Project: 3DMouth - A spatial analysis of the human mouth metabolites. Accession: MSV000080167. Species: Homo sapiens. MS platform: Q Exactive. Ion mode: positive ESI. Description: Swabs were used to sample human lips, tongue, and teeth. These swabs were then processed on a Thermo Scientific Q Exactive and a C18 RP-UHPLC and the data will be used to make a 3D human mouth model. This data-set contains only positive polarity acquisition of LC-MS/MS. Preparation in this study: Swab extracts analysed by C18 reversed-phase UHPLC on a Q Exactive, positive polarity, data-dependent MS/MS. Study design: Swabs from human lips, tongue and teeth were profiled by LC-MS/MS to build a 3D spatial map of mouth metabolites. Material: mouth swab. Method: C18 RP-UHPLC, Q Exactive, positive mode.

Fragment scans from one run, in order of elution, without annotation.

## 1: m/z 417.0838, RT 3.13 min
mz_values = [116.9635, 123.0916, 134.9739, 155.0703, 160.9892, 179.0000, 180.0027, 236.0803, 271.0260, 272.0292, 288.0287, 289.0365, 290.0393, 291.0375, 306.0394, 307.0446, 417.0842];
intensity_values = [4, 2, 3, 2, 4, 34, 2, 4, 20, 3, 17, 100, 15, 8, 4, 3, 8];

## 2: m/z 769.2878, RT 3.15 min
mz_values = [151.0341, 173.0186, 253.0547, 259.0753, 279.0812, 280.0847, 297.0445, 385.1465, 386.1501, 407.1285, 408.1317];
intensity_values = [6, 3, 10, 5, 31, 4, 7, 29, 6, 100, 19];

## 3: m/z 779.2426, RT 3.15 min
mz_values = [179.0000, 271.0259, 288.0286, 289.0363, 290.0392, 291.0378, 306.0393, 307.0449, 416.0776, 417.0837, 418.0865, 419.0858];
intensity_values = [14, 14, 35, 100, 14, 4, 9, 4, 4, 42, 10, 3];

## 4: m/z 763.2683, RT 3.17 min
mz_values = [163.0276, 181.0383, 273.0642, 274.0675, 291.0747, 292.0779, 401.1116, 402.1149, 403.1162];
intensity_values = [11, 3, 83, 9, 32, 4, 100, 20, 3];

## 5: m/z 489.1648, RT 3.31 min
mz_values = [145.0168, 163.0276, 181.0381, 207.0538, 251.0800, 252.0833, 255.0536, 273.0642, 274.0677, 291.0748, 317.0903, 361.1167, 362.1201, 489.1643];
intensity_values = [6, 27, 6, 4, 100, 10, 8, 39, 5, 10, 4, 38, 7, 88];

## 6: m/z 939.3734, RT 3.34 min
mz_values = [163.0276, 181.0381, 251.0799, 252.0833, 255.0535, 273.0641, 274.0674, 291.0748, 317.0904, 361.1166, 362.1200, 489.1641, 490.1673, 491.1692];
intensity_values = [7, 2, 54, 4, 3, 21, 3, 6, 3, 26, 4, 100, 24, 3];

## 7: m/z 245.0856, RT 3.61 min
mz_values = [83.0497, 83.0860, 85.0654, 100.9914, 111.0443, 114.0916, 119.0017, 123.0916, 124.0464, 126.0439, 127.0759, 128.1433, 137.0122, 145.0169, 149.0708, 155.0702, 156.0735, 158.1176, 159.0327, 159.0672, 163.0276, 165.0361, 173.0811, 175.0504, 176.0459, 181.0388, 181.0620, 182.0647, 191.0522, 197.0594, 198.2217, 203.0225, 219.0764, 221.0329, 235.0986, 241.0492];
intensity_values = [4, 4, 3, 4, 8, 29, 8, 5, 6, 4, 3, 8, 5, 4, 7, 55, 5, 7, 3, 11, 45, 4, 3, 4, 3, 13, 100, 3, 5, 8, 6, 7, 21, 3, 3, 4];

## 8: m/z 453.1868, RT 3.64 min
mz_values = [83.0497, 89.0602, 101.0601, 107.0705, 111.0443, 113.0599, 127.0754, 129.0547, 155.0702, 156.0735, 173.0808, 174.0841, 175.0501, 175.0861, 193.0605, 193.0971, 199.0966, 201.0658, 217.1069, 218.1103, 219.0763, 220.0796, 237.0868, 238.0901, 261.1330, 262.1368, 263.1024, 281.1129, 325.1393, 391.1492, 435.1736, 437.2375, 453.1858];
intensity_values = [8, 5, 4, 3, 20, 2, 4, 6, 83, 9, 47, 5, 11, 4, 2, 4, 3, 3, 36, 6, 100, 14, 13, 2, 24, 3, 4, 7, 3, 3, 4, 2, 8];

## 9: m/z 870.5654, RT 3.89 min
mz_values = [87.0445, 89.0602, 103.0757, 104.0802, 117.0926, 133.0859, 147.1015, 148.1048, 177.1121, 191.1304, 219.0762];
intensity_values = [4, 12, 100, 6, 7, 8, 42, 4, 2, 2, 8];

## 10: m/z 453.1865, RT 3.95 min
mz_values = [83.0497, 83.0861, 89.0602, 101.0600, 107.0704, 111.0443, 127.0755, 129.0547, 147.0550, 155.0701, 156.0735, 173.0808, 174.0842, 175.0501, 175.0862, 193.0605, 193.0970, 199.0964, 217.1069, 218.1102, 219.0762, 220.0795, 237.0866, 261.1330, 262.1364, 263.1025, 281.1128, 325.1389, 391.1490, 435.1754, 453.1860];
intensity_values = [5, 2, 3, 3, 2, 16, 3, 3, 2, 57, 6, 32, 3, 8, 3, 2, 3, 3, 26, 3, 100, 14, 11, 17, 3, 4, 7, 4, 2, 4, 7];

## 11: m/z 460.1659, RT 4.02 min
mz_values = [83.0496, 85.0653, 111.0443, 116.9634, 145.0220, 155.0701, 158.0480, 167.0351, 167.0532, 173.0807, 178.9998, 180.0428, 181.0433, 189.0481, 205.0156, 222.0532, 236.0803, 243.0690, 244.0665, 245.0671, 246.0675, 249.0415, 271.0260, 289.0365];
intensity_values = [4, 6, 7, 3, 8, 26, 5, 6, 5, 3, 8, 19, 3, 12, 4, 4, 10, 2, 100, 20, 6, 8, 5, 13];

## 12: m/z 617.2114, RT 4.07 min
mz_values = [87.0446, 89.0602, 103.0757, 145.0168, 147.1014, 163.0276, 181.0380, 207.0539, 229.0743, 251.0799, 252.0833, 255.0535, 273.0642, 274.0676, 291.0747, 317.0903, 339.1108, 361.1166, 362.1200, 383.1005, 401.1115, 489.1640, 490.1673, 617.2112];
intensity_values = [2, 2, 11, 3, 3, 21, 5, 3, 3, 95, 9, 8, 57, 7, 16, 5, 5, 29, 6, 3, 3, 47, 13, 100];

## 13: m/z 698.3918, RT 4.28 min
mz_values = [83.0496, 87.0445, 89.0602, 101.0600, 109.0650, 111.0443, 112.0477, 113.0598, 127.0754, 129.0547, 133.0859, 137.0596, 155.0701, 156.0735, 173.0807, 174.0841, 181.0857, 199.0963, 217.1068, 218.1104, 261.1330, 262.1365, 273.0963, 305.1595, 345.1530, 389.1801, 390.1834, 433.2064, 434.2100, 477.2323, 478.2368, 521.2589, 653.3373, 698.3945];
intensity_values = [6, 2, 23, 3, 3, 16, 2, 2, 5, 5, 10, 7, 100, 18, 36, 6, 3, 5, 28, 6, 11, 3, 3, 3, 2, 9, 4, 7, 3, 6, 3, 3, 5, 10];

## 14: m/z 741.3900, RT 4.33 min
mz_values = [83.0497, 87.0445, 89.0602, 101.0601, 109.0651, 111.0443, 113.0598, 127.0755, 129.0547, 133.0859, 137.0596, 155.0702, 156.0736, 173.0808, 174.0842, 177.1121, 181.0857, 199.0964, 217.1069, 218.1103, 261.1329, 305.1588, 345.1542, 389.1803, 433.2068, 477.2325, 521.2590];
intensity_values = [7, 3, 26, 3, 4, 18, 2, 5, 4, 12, 7, 100, 8, 37, 3, 2, 3, 6, 28, 3, 13, 3, 2, 10, 8, 6, 2];

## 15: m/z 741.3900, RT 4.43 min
mz_values = [83.0497, 87.0446, 89.0602, 101.0601, 109.0651, 111.0443, 113.0600, 127.0755, 129.0546, 133.0860, 137.0597, 155.0702, 156.0757, 173.0808, 174.0843, 177.1123, 181.0858, 199.0964, 217.1069, 218.1103, 261.1331, 305.1589, 345.1556, 389.1806, 390.1845, 433.2066, 434.2102, 477.2330, 521.2581];
intensity_values = [8, 3, 26, 3, 3, 18, 3, 5, 6, 13, 8, 100, 9, 41, 4, 2, 3, 6, 30, 3, 13, 3, 3, 11, 3, 8, 2, 6, 2];

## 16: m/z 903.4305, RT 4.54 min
mz_values = [83.0496, 101.0603, 111.0443, 127.0755, 129.0548, 149.0710, 155.0702, 156.0735, 173.0808, 174.0844, 175.0504, 175.0868, 193.0971, 194.1005, 199.0966, 213.1021, 215.1180, 217.1069, 218.1107, 231.1125, 241.0972, 255.1336, 259.1075, 260.1108, 261.1331, 303.1335, 347.1594, 365.1703, 366.1739, 389.1801, 433.2066, 434.2102, 477.2326, 581.2692, 649.3070, 650.3119];
intensity_values = [6, 2, 19, 4, 7, 17, 100, 8, 30, 3, 5, 5, 22, 2, 4, 8, 4, 37, 4, 7, 3, 3, 29, 5, 10, 5, 3, 16, 3, 6, 19, 4, 3, 4, 8, 3];

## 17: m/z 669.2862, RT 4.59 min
mz_values = [83.0497, 89.0601, 101.0601, 103.0757, 107.0706, 111.0443, 113.0600, 127.0755, 129.0547, 155.0702, 156.0736, 173.0808, 174.0842, 175.0502, 193.0970, 199.0961, 201.0658, 217.1069, 218.1104, 219.0762, 220.0795, 237.0866, 261.1330, 263.1025, 281.1129, 325.1391, 345.1540, 389.1802, 390.1834, 391.1477, 433.2067, 434.2093, 435.1743, 477.2322, 669.2772];
intensity_values = [7, 5, 3, 2, 4, 20, 2, 4, 5, 100, 9, 39, 4, 3, 3, 4, 3, 43, 5, 60, 8, 7, 14, 6, 8, 5, 3, 20, 4, 3, 10, 3, 5, 5, 11];

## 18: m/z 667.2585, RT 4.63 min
mz_values = [83.0497, 89.0602, 101.0600, 103.0757, 107.0704, 111.0443, 127.0756, 129.0547, 133.0858, 147.1014, 155.0702, 173.0808, 193.0970, 199.0961, 200.2373, 201.0649, 217.1070, 219.0762, 225.0427, 237.0867, 261.1331, 263.1027, 281.1124, 325.1388, 345.1535, 389.1800, 431.1415, 433.2061, 435.1744, 475.2051, 477.2317, 493.2148, 501.1848, 519.1902, 623.2675, 667.2582];
intensity_values = [2, 2, 1, 4, 1, 6, 1, 2, 1, 1, 30, 12, 1, 1, 1, 1, 15, 18, 3, 2, 4, 2, 3, 2, 2, 6, 1, 4, 1, 1, 2, 2, 1, 2, 1, 100];

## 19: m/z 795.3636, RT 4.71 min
mz_values = [83.0497, 101.0601, 111.0443, 127.0755, 129.0547, 155.0702, 156.0736, 173.0808, 174.0841, 193.0973, 199.0965, 217.1069, 218.1103, 259.1074, 261.1330, 345.1536, 389.1802, 390.1838, 433.2065, 434.2102, 605.2802, 649.3062];
intensity_values = [6, 3, 21, 3, 6, 100, 8, 57, 5, 2, 3, 41, 4, 6, 4, 4, 13, 3, 20, 5, 3, 5];

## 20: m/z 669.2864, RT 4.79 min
mz_values = [83.0496, 89.0601, 101.0600, 107.0706, 111.0443, 127.0753, 129.0546, 155.0701, 156.0735, 173.0807, 174.0841, 175.0500, 193.0970, 199.0963, 201.0658, 217.1068, 218.1102, 219.0762, 220.0794, 237.0867, 261.1329, 262.1364, 263.1022, 281.1127, 325.1389, 345.1539, 347.1598, 389.1800, 390.1831, 391.1465, 433.2064, 434.2094, 435.1755, 436.1785, 477.2323, 669.2851];
intensity_values = [6, 4, 3, 4, 19, 4, 5, 100, 9, 41, 3, 3, 3, 4, 3, 39, 5, 66, 9, 7, 17, 2, 6, 9, 8, 3, 3, 19, 5, 2, 8, 3, 8, 2, 4, 7];

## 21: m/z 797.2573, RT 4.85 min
mz_values = [83.0497, 111.0443, 127.0755, 129.0546, 149.0712, 155.0702, 156.0735, 163.0277, 173.0808, 175.0500, 175.0870, 181.0378, 193.0969, 213.1017, 217.1072, 231.1128, 241.0964, 251.0800, 252.0835, 255.0537, 259.1075, 260.1108, 261.1337, 273.0642, 291.0753, 303.1333, 317.0901, 361.1167, 362.1203, 365.1707, 433.2066, 471.1534, 472.1577, 475.2076, 519.2335, 577.2150];
intensity_values = [5, 13, 3, 3, 6, 54, 4, 10, 12, 5, 2, 3, 9, 4, 13, 10, 5, 87, 7, 5, 28, 4, 3, 19, 5, 8, 6, 100, 18, 4, 5, 25, 6, 4, 3, 4];

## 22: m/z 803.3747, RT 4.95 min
mz_values = [155.0702, 173.0833, 200.2372, 201.2431, 217.1072, 803.3665];
intensity_values = [2, 1, 13, 1, 1, 100];

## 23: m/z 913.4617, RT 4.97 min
mz_values = [83.0497, 89.0602, 101.0600, 109.0650, 111.0443, 113.0598, 127.0753, 129.0547, 133.0859, 137.0596, 155.0701, 156.0735, 173.0807, 174.0839, 181.0856, 199.0963, 217.1068, 218.1101, 261.1329, 305.1587, 345.1542, 389.1801, 433.2065, 477.2327];
intensity_values = [8, 15, 3, 3, 17, 2, 5, 5, 7, 6, 100, 9, 36, 3, 3, 5, 28, 3, 10, 2, 2, 6, 7, 3];

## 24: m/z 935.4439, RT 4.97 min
mz_values = [155.0701, 173.0833, 933.4420, 935.4449];
intensity_values = [2, 1, 1, 100];

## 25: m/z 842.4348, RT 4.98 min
mz_values = [83.0497, 89.0602, 101.0601, 109.0651, 111.0443, 127.0754, 129.0547, 133.0860, 137.0597, 155.0702, 156.0736, 173.0808, 174.0840, 181.0858, 199.0965, 217.1069, 218.1104, 261.1330, 345.1543, 389.1802, 433.2068, 605.2805, 649.3070, 693.3329, 737.3580, 781.3826, 825.4108, 826.4141];
intensity_values = [6, 10, 2, 2, 17, 4, 4, 4, 4, 100, 9, 36, 3, 2, 5, 28, 3, 9, 2, 6, 7, 3, 4, 4, 2, 2, 9, 5];

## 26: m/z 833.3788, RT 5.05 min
mz_values = [83.0497, 101.0600, 111.0443, 112.0476, 123.0806, 127.0754, 129.0547, 147.0651, 147.0802, 149.0960, 155.0702, 156.0735, 173.0808, 174.0842, 175.0750, 185.0806, 199.0963, 217.1069, 218.1102, 229.1069, 247.0964, 261.1326, 345.1539, 389.1801, 433.2064, 434.2103, 649.3063, 833.3773];
intensity_values = [11, 7, 46, 3, 4, 4, 16, 4, 3, 2, 100, 9, 40, 4, 4, 3, 3, 31, 3, 12, 2, 3, 3, 7, 8, 2, 2, 27];

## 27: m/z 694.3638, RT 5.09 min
mz_values = [83.0497, 83.0861, 87.0445, 89.0602, 101.0601, 103.0757, 111.0443, 112.0488, 127.0755, 129.0546, 137.0614, 149.0730, 155.0701, 156.0735, 173.0807, 174.0844, 185.0808, 199.0962, 208.1049, 217.1068, 218.1103, 219.0803, 261.1325, 389.1801, 401.1805, 402.1840, 433.2056, 434.2092, 605.2795, 649.3059, 650.3096, 651.3246, 694.3660];
intensity_values = [7, 4, 4, 5, 4, 5, 22, 2, 4, 8, 2, 3, 100, 12, 33, 4, 2, 6, 3, 32, 5, 2, 4, 4, 10, 4, 9, 3, 5, 34, 9, 2, 8];

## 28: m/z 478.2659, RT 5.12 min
mz_values = [83.0496, 89.0611, 100.0527, 101.0613, 103.0759, 111.0443, 123.0933, 127.0771, 129.0548, 129.0927, 133.0873, 149.0727, 155.0702, 156.0757, 173.0808, 174.0868, 199.0997, 208.1048, 217.1070, 218.1141, 245.1024, 261.1374, 389.1815, 433.2063, 434.2185, 478.2661];
intensity_values = [7, 8, 2, 4, 7, 21, 5, 5, 7, 4, 4, 5, 100, 10, 29, 4, 5, 8, 26, 4, 13, 4, 9, 44, 4, 8];

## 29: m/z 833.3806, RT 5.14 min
mz_values = [83.0498, 89.0611, 101.0611, 103.0770, 107.0718, 111.0443, 113.0612, 127.0770, 129.0547, 149.0711, 155.0702, 156.0738, 173.0808, 175.0876, 193.0972, 199.0991, 217.1071, 218.1140, 219.0764, 229.1068, 241.1009, 259.1076, 261.1331, 281.1162, 303.1338, 321.1508, 323.1185, 365.1710, 389.1801, 433.2055, 435.1842, 519.2416, 537.2544, 817.3507, 818.3674, 833.3780];
intensity_values = [7, 3, 4, 3, 3, 25, 3, 4, 10, 17, 100, 6, 32, 5, 21, 4, 29, 3, 28, 5, 3, 13, 8, 3, 5, 5, 3, 11, 10, 7, 4, 2, 3, 15, 3, 10];

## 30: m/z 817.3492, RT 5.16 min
mz_values = [83.0497, 107.0718, 111.0443, 127.0754, 129.0546, 149.0709, 155.0702, 156.0737, 173.0809, 175.0505, 175.0865, 193.0971, 194.1002, 213.1018, 215.1176, 217.1069, 219.0763, 220.0797, 231.1166, 241.0969, 259.1075, 260.1111, 261.1329, 303.1336, 321.1445, 323.1139, 365.1704, 366.1747, 367.1403, 389.1801, 433.2075, 435.1746, 450.1650, 450.6673, 537.2437, 817.3458];
intensity_values = [6, 4, 18, 3, 6, 26, 100, 9, 29, 5, 11, 33, 4, 4, 4, 27, 49, 6, 4, 5, 21, 3, 11, 10, 10, 3, 14, 4, 4, 12, 5, 6, 15, 6, 5, 6];

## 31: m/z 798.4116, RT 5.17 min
mz_values = [83.0497, 89.0602, 101.0612, 109.0651, 111.0443, 113.0598, 127.0757, 129.0548, 137.0596, 155.0702, 156.0736, 173.0808, 174.0845, 181.0857, 199.0962, 217.1070, 218.1104, 261.1331, 345.1539, 389.1806, 433.2065, 434.2102, 450.6656, 477.2326, 605.2798, 649.3061, 650.3145, 693.3320, 694.3348];
intensity_values = [6, 4, 2, 2, 15, 3, 4, 5, 6, 100, 10, 31, 3, 2, 4, 27, 3, 13, 2, 5, 14, 3, 2, 4, 3, 7, 2, 12, 5];

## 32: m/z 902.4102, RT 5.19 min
mz_values = [83.0497, 89.0601, 101.0600, 107.0707, 111.0443, 127.0754, 129.0547, 155.0702, 156.0735, 173.0808, 174.0842, 175.0501, 199.0964, 201.0655, 217.1069, 218.1103, 219.0762, 220.0795, 237.0867, 261.1330, 263.1023, 281.1129, 325.1393, 345.1546, 389.1801, 390.1845, 391.1478, 433.2067, 434.2091, 435.1743, 605.2806, 606.2822, 649.3047, 885.3840, 886.3887];
intensity_values = [6, 2, 2, 3, 14, 4, 6, 100, 8, 34, 3, 2, 3, 2, 38, 4, 47, 6, 4, 10, 6, 5, 5, 2, 13, 3, 2, 12, 4, 6, 6, 2, 3, 8, 5];

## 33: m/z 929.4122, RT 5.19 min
mz_values = [83.0497, 89.0602, 101.0601, 107.0705, 111.0443, 127.0754, 129.0546, 155.0701, 156.0736, 173.0808, 174.0842, 175.0502, 199.0963, 201.0658, 217.1069, 218.1102, 219.0762, 220.0795, 261.1329, 263.1024, 281.1129, 325.1390, 389.1803, 433.2064, 434.2101, 435.1740, 649.3058, 650.3092, 929.4117];
intensity_values = [6, 3, 2, 4, 20, 4, 4, 100, 8, 29, 2, 2, 4, 3, 35, 4, 42, 5, 8, 4, 6, 4, 6, 17, 4, 5, 7, 3, 2];

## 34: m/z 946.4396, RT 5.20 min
mz_values = [83.0496, 89.0602, 101.0601, 107.0705, 111.0442, 127.0754, 129.0546, 155.0701, 156.0735, 173.0808, 174.0840, 175.0504, 199.0963, 201.0658, 217.1069, 218.1100, 219.0762, 220.0795, 261.1330, 263.1023, 281.1127, 325.1389, 389.1802, 391.1480, 433.2064, 434.2096, 435.1735, 477.2318, 607.2480, 649.3057, 650.3094, 929.4105, 930.4164];
intensity_values = [6, 3, 2, 4, 18, 4, 5, 100, 8, 29, 2, 2, 4, 3, 38, 4, 44, 5, 9, 4, 7, 4, 6, 2, 19, 4, 5, 2, 2, 8, 3, 5, 3];

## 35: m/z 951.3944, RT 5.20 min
mz_values = [111.0455, 149.0726, 151.0361, 155.0700, 173.0830, 217.1097, 219.0799, 261.0745, 473.2074, 759.3602, 777.3696, 907.4235, 908.4198, 951.3935];
intensity_values = [1, 1, 1, 3, 1, 1, 1, 1, 1, 1, 1, 1, 1, 100];

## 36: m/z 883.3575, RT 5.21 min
mz_values = [83.0497, 89.0600, 101.0602, 107.0704, 111.0443, 113.0596, 127.0756, 129.0549, 149.0712, 155.0702, 173.0808, 175.0506, 193.0976, 199.0963, 201.0659, 217.1070, 219.0764, 237.0875, 261.1333, 263.1028, 281.1131, 325.1396, 345.1529, 389.1802, 405.1634, 433.2062, 435.1748, 475.2067, 605.2816, 649.3058, 709.3149, 710.3184, 735.2911, 883.3574];
intensity_values = [3, 1, 1, 1, 8, 1, 2, 3, 2, 47, 17, 1, 1, 2, 1, 18, 18, 1, 4, 2, 2, 2, 1, 5, 1, 5, 2, 1, 3, 1, 2, 1, 2, 100];

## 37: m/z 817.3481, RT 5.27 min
mz_values = [83.0497, 89.0611, 111.0443, 127.0754, 129.0548, 149.0709, 155.0702, 156.0736, 173.0809, 175.0502, 175.0865, 193.0971, 213.1022, 215.1180, 217.1069, 219.0763, 220.0798, 231.1131, 241.0967, 259.1075, 260.1104, 261.1330, 303.1334, 321.1441, 323.1140, 365.1707, 367.1394, 389.1802, 390.1908, 433.2069, 435.1741, 477.2341, 519.2315, 537.2548, 651.2719, 817.3462];
intensity_values = [7, 4, 19, 4, 5, 29, 100, 8, 31, 5, 10, 38, 6, 4, 30, 55, 6, 4, 4, 22, 4, 11, 8, 12, 7, 13, 7, 14, 3, 7, 4, 4, 4, 4, 4, 7];

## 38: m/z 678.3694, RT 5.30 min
mz_values = [83.0497, 89.0602, 101.0600, 103.0756, 111.0443, 113.0613, 127.0755, 129.0548, 147.0653, 149.0729, 155.0702, 156.0737, 173.0600, 173.0808, 174.0866, 183.1016, 193.0997, 199.0972, 201.1150, 217.1069, 218.1108, 227.1279, 245.1381, 261.1332, 345.1604, 389.1800, 433.2057, 561.2551, 589.2842, 611.2809, 633.2109, 633.3114, 634.3149, 678.3698];
intensity_values = [8, 3, 6, 3, 27, 2, 3, 13, 3, 4, 100, 6, 2, 65, 4, 4, 2, 4, 2, 42, 3, 6, 6, 4, 6, 12, 7, 5, 4, 2, 2, 70, 11, 17];

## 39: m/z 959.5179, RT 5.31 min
mz_values = [83.0496, 89.0601, 101.0600, 111.0443, 112.0475, 123.0805, 127.0755, 129.0547, 133.0859, 137.0597, 147.0651, 149.0709, 155.0701, 156.0735, 173.0808, 174.0840, 183.1013, 199.0962, 217.1069, 218.1102, 227.1276, 245.1381, 259.1077, 261.1330, 271.1437, 272.1465, 327.2061, 328.2091, 345.1538, 389.1802, 390.1847, 433.2076, 561.2517, 589.2839, 633.3112, 634.3146];
intensity_values = [7, 7, 9, 27, 2, 36, 4, 14, 3, 3, 3, 24, 100, 9, 67, 7, 4, 4, 38, 4, 7, 5, 3, 6, 18, 3, 14, 4, 6, 10, 3, 6, 3, 3, 37, 15];

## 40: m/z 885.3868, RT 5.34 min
mz_values = [83.0496, 89.0602, 101.0600, 107.0705, 111.0443, 127.0754, 129.0546, 155.0701, 156.0735, 173.0807, 174.0842, 175.0503, 199.0964, 217.1069, 218.1102, 219.0762, 220.0793, 237.0870, 261.1329, 263.1022, 281.1128, 325.1389, 345.1540, 347.1591, 389.1802, 390.1835, 391.1469, 433.2064, 434.2102, 435.1747, 605.2802, 885.3848];
intensity_values = [6, 3, 3, 3, 17, 4, 6, 100, 8, 33, 3, 2, 4, 38, 3, 47, 5, 3, 10, 5, 6, 6, 3, 2, 12, 3, 2, 11, 3, 6, 5, 3];
